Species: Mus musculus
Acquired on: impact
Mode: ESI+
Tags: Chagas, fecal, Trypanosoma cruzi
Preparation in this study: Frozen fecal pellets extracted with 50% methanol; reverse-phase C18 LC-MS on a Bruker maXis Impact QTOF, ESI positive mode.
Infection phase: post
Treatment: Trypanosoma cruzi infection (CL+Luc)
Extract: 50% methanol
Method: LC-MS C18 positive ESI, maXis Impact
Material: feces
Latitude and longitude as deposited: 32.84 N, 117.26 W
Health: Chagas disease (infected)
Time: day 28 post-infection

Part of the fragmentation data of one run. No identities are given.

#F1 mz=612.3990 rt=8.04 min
strong (>30%): 612.3984
weak (<5%): 117.0610 117.0960 175.1395 389.2128 447.2635 505.2964 583.3955 583.8986 584.3947

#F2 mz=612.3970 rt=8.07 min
strong (>30%): 612.3983
medium (5-30%): 583.3979
weak (<5%): 117.0593 117.0975 157.1279 175.1375 389.2158 447.2577 563.3423 583.8954

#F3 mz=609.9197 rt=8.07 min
strong (>30%): 115.0802 117.0596 117.0964 175.1387 389.2206 447.2592 505.3012 563.3386 583.3970 583.8975

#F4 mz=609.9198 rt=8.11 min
strong (>30%): 117.0976 175.1385 233.1795 389.2210 389.2582 447.2602 583.3890 583.8926 606.4146 606.9084

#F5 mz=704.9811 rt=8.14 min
strong (>30%): 99.0857 103.0439 117.0959 157.1113 157.1264 175.1366 186.1291 389.2513 463.2535 701.4702

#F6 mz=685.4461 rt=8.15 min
strong (>30%): 685.4457
medium (5-30%): 117.0965 175.1368
weak (<5%): 99.0872 157.1281 233.1794 389.2542 419.2276 477.2677 593.3495

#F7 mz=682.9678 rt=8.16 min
strong (>30%): 103.0448 117.0957 175.1368 233.1772 313.2014 447.2939 477.2676 535.3115 651.3920 679.4582

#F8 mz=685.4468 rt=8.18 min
strong (>30%): 685.4448
weak (<5%): 117.0966 175.1382 233.1827 313.2007 389.2525 419.2293 535.3085 593.3589 651.3941

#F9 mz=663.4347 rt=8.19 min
strong (>30%): 663.4322
weak (<5%): 103.0441 117.0969 175.1372 233.1786 375.2048 433.2389 447.2950 549.3278 634.4268

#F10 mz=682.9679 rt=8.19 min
strong (>30%): 117.0968 175.1385 679.4595 679.9628
medium (5-30%): 103.0448 233.1798 389.2523 477.2697 651.3915 656.4424

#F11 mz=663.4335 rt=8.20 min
strong (>30%): 663.4325
medium (5-30%): 117.0961
weak (<5%): 157.1096 175.1376 375.2021 389.2524 491.2880 549.3278 607.3690 634.4261

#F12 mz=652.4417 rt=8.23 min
strong (>30%): 103.0464 115.0810 117.0948 175.1366 233.1780 337.2793 389.2530 433.2449 491.2884 649.4079

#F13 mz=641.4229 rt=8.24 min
strong (>30%): 641.4189
weak (<5%): 117.0972 175.1347 233.1784 313.2008 447.2579 563.3361 581.3788 612.4169 612.9236

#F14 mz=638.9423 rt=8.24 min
strong (>30%): 108.0908 117.0592 117.0970 175.1362 233.1810 389.2192 389.2552 447.2581 612.4086 612.9202

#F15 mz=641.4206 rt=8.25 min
strong (>30%): 641.4198
medium (5-30%): 117.0973
weak (<5%): 175.1387 389.2271 389.2449 447.2570 505.2957 612.4125 612.9153 621.3825

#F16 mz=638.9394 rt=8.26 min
strong (>30%): 99.0865 117.0599 117.0953 175.1369 233.1789 447.2557 505.2989 563.3386 612.4184 635.4343

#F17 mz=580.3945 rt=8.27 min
strong (>30%): 115.0786 133.0907 144.0811 175.1371 313.2017 389.2525 447.2966 455.2751 505.3367 563.3762

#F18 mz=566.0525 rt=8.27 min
strong (>30%): 87.0502 117.0951 175.1366 331.2116 389.2571 437.2424 447.2945 495.2840 505.3423 553.3212

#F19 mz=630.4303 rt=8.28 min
strong (>30%): 117.0595 117.0968 157.1277 175.1382 389.2196 447.2594 505.3010 563.3397 621.3834
medium (5-30%): 564.3555

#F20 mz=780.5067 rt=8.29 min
strong (>30%): 780.5060
medium (5-30%): 117.0957 175.1358 233.1787
weak (<5%): 157.1082 157.1268 186.1294 389.2494 551.3057 667.3896

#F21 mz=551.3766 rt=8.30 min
strong (>30%): 89.0652 115.0806 117.0956 159.1073 175.1356 331.2112 389.2612 447.2946 485.3625 486.3673

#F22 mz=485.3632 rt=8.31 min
strong (>30%): 485.3628
medium (5-30%): 483.3790

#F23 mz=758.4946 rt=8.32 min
strong (>30%): 758.4930
medium (5-30%): 117.0958 175.1367
weak (<5%): 158.0784 186.1298 233.1796 389.2523 447.2939 565.3223 623.3625

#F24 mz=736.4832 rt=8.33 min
strong (>30%): 736.4787
medium (5-30%): 117.0968 175.1372
weak (<5%): 157.1082 186.1290 233.1790 389.2542 447.2963 637.3774 695.4203

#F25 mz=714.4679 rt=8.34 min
strong (>30%): 714.4678
medium (5-30%): 117.0971
weak (<5%): 99.0849 103.0448 157.1097 175.1382 313.2011 389.2569 477.2689 593.3491

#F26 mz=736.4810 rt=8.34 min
strong (>30%): 736.4802
medium (5-30%): 117.0963
weak (<5%): 157.1111 157.1252 175.1390 233.1786 389.2543 405.2135 447.2998 695.4212

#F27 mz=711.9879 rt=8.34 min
strong (>30%): 103.0457 117.0968 157.1089 175.1393 233.1786 419.2271 447.2967 477.2700 651.3936
medium (5-30%): 157.1268

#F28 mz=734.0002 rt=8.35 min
strong (>30%): 99.0858 103.0447 117.0965 175.1373 233.1811 389.2535 447.2960 695.4197 730.4940 730.9956

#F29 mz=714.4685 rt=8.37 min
strong (>30%): 714.4669
medium (5-30%): 117.0967 175.1378
weak (<5%): 103.0452 157.1085 389.2502 419.2283 447.2907 535.3126 651.3946

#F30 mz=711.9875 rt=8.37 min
strong (>30%): 99.0866 117.0968 157.1079 157.1275 175.1371 186.1287 389.2539 593.3547 708.4861 709.4437

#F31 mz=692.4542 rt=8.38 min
strong (>30%): 692.4532
weak (<5%): 117.0964 175.1383 186.1282 233.1786 389.2555 491.2865 549.3306 607.3692 665.4105

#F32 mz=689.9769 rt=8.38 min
strong (>30%): 103.0447 117.0972 157.1272 175.1375 233.1805 389.2527 433.2460 447.2971 607.3721 665.4111

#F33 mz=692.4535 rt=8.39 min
strong (>30%): 692.4532
medium (5-30%): 117.0968
weak (<5%): 175.1384 313.2017 389.2533 433.2446 447.2933 491.2859 607.3652 665.4106

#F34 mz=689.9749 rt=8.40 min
strong (>30%): 103.0441 117.0970 157.1283 175.1381 186.1297 233.1770 389.2544 433.2409 447.2984 549.3260

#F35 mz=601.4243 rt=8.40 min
strong (>30%): 117.0966 175.1383 233.1788 313.2017 331.2137 389.2521 447.2924 505.3398 563.3759
medium (5-30%): 89.0660

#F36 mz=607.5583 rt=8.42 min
strong (>30%): 369.3546 370.3582
medium (5-30%): 109.1063 135.1217 149.1378 179.1844 189.1680 203.1844 205.1993 285.2618

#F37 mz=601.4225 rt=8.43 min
strong (>30%): 117.0965 175.1375 177.1160 233.1781 313.2017 331.2088 389.2528 447.2942 505.3363 563.3763

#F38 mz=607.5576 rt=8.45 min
strong (>30%): 369.3546 370.3578
medium (5-30%): 109.1069 123.1221 149.1373 189.1682 203.1836 205.1982 243.2140 285.2617

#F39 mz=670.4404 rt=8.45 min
strong (>30%): 670.4409
medium (5-30%): 117.0972
weak (<5%): 175.1373 186.1279 313.2030 389.2156 389.2550 447.2595 505.3002 641.4376

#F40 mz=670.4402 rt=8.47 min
strong (>30%): 670.4401
medium (5-30%): 117.0971
weak (<5%): 175.1383 233.1779 389.2201 389.2524 447.2621 447.2939 621.3776 641.4395

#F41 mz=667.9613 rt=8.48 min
strong (>30%): 117.0955 175.1380 389.2202 447.2607 664.4506 664.7629 665.1012 665.4329 665.7697
medium (5-30%): 186.1277

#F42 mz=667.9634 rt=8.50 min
strong (>30%): 117.0963 447.2953 641.4374 664.4540 664.7654 664.9548 665.1007 665.4335
medium (5-30%): 175.1377 233.1776

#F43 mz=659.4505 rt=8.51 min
strong (>30%): 99.0873 117.0590 117.0962 157.1297 175.1376 233.1782 389.2234
medium (5-30%): 389.2506 447.2645 621.3790

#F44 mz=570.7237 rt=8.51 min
strong (>30%): 117.0967 175.1381 313.2029 371.2423 389.2529 447.2805 505.3379 509.2954 567.3364
medium (5-30%): 563.3783

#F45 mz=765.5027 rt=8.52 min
strong (>30%): 765.4998
medium (5-30%): 117.0971 175.1389
weak (<5%): 157.1085 233.1785 389.2515 447.2954 637.3782 695.4162 753.4561

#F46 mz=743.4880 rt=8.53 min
strong (>30%): 743.4866
medium (5-30%): 117.0963 175.1373
weak (<5%): 157.1265 186.1275 389.2531 419.2271 447.2971 505.3318 593.3546

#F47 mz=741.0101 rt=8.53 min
strong (>30%): 99.0856 115.0807 117.0964 157.1274 175.1380 233.1777 389.2527 419.2252 447.2934 737.4975

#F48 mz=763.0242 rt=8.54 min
strong (>30%): 103.0452 117.0972 157.1270 175.1375 186.1288 233.1784 463.2540 637.3809 753.4700 759.5146

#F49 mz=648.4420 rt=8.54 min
strong (>30%): 115.0798 117.0978 133.0903 175.1390 233.1790 337.2376 389.2542 447.2883 590.7238 648.4350

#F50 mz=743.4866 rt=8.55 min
strong (>30%): 743.4872
medium (5-30%): 117.0961 175.1375
weak (<5%): 103.0441 186.1287 233.1785 389.2520 447.2956 505.3351 709.4338

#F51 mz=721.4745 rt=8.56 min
strong (>30%): 721.4742
medium (5-30%): 117.0969 175.1367
weak (<5%): 103.0448 157.1274 233.1798 389.2530 447.2986 491.2871 549.3285

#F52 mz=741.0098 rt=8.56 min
strong (>30%): 103.0445 117.0964 175.1369 186.1283 233.1804 389.2555 447.2943 505.3362 651.3951 737.5029

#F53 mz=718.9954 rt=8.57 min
strong (>30%): 103.0451 117.0968 175.1365 186.1289 233.1803 389.2554 433.2444 447.2944 549.3268 665.4105

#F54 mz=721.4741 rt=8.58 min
strong (>30%): 721.4728
medium (5-30%): 117.0967 175.1384
weak (<5%): 103.0453 186.1285 233.1789 389.2542 433.2440 447.2933 665.4139

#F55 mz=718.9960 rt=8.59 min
strong (>30%): 103.0452 117.0961 175.1374 233.1789 389.2546 433.2439 447.2962 491.2866 607.3688 665.4113

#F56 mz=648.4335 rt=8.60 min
strong (>30%): 648.4265
medium (5-30%): 117.0965 157.1260 175.1382 389.2543 447.2908 563.3790 612.4195 612.9247 645.4213

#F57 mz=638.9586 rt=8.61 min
strong (>30%): 117.0967 175.1387 389.2524 447.2984 505.3380 563.3759 635.4132 635.7485 636.0876
medium (5-30%): 636.4175

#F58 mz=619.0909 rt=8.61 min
strong (>30%): 117.0963 133.0919 157.1266 175.1384 389.2526 447.2970 505.3404
medium (5-30%): 177.1161 481.2668 563.3795

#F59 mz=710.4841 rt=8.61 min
strong (>30%): 115.0800 117.0969 157.1272 175.1374 433.2472 491.2838 549.3297 665.4130 707.4722 708.4572

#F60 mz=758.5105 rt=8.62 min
strong (>30%): 758.5109
medium (5-30%): 99.0859 117.0964 175.1364 389.2529 447.2968 681.4431
weak (<5%): 157.1268 233.1786 505.3361
